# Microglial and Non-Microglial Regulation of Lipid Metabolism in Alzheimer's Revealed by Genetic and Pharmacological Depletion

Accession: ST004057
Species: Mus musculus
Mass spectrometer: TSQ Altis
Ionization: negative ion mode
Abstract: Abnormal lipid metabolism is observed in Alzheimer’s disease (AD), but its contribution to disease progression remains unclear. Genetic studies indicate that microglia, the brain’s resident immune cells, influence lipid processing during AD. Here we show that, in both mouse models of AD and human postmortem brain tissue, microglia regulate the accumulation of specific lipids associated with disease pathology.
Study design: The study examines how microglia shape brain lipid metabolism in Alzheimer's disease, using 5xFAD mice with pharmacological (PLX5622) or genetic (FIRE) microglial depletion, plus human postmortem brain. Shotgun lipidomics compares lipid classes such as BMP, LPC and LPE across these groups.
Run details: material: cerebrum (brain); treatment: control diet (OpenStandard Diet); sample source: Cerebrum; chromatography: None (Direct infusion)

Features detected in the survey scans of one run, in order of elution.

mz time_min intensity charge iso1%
616.3 0.32 1.0e5 - -
667.6 0.32 9.0e4 - -
654.0 0.32 9.0e4 - -
988.1 0.32 8.8e4 - -
872.1 0.32 6.7e4 - -
956.8 0.32 6.6e4 - -
974.6 0.32 5.5e4 - -
913.2 0.32 4.2e4 - -
534.8 0.33 2.0e5 - -
561.1 0.33 1.9e5 - -
571.7 0.33 1.5e5 - -
506.7 0.33 1.5e5 - -
528.4 0.33 1.4e5 - -
619.1 0.33 1.4e5 - -
574.4 0.33 1.3e5 - -
624.8 0.33 1.2e5 - -
610.5 0.33 1.2e5 - -
615.1 0.33 1.0e5 - -
670.7 0.33 1.0e5 - -
663.0 0.33 9.9e4 - -
975.7 0.33 7.7e4 1 87
928.6 0.33 7.3e4 - -
901.0 0.33 7.1e4 - -
922.5 0.33 6.9e4 - -
965.9 0.33 6.3e4 - -
874.9 0.33 6.1e4 - -
983.6 0.33 5.3e4 - -
539.7 0.33 2.7e5 - -
554.9 0.33 2.3e5 - -
532.7 0.33 1.5e5 - -
569.7 0.33 1.4e5 - -
549.9 0.33 1.3e5 - -
552.6 0.33 1.3e5 - -
635.2 0.33 1.3e5 1 40
664.8 0.33 1.3e5 - -
713.6 0.33 1.2e5 - -
740.0 0.33 1.1e5 - -
588.2 0.33 1.1e5 - -
504.4 0.33 1.1e5 - -
661.1 0.33 1.1e5 - -
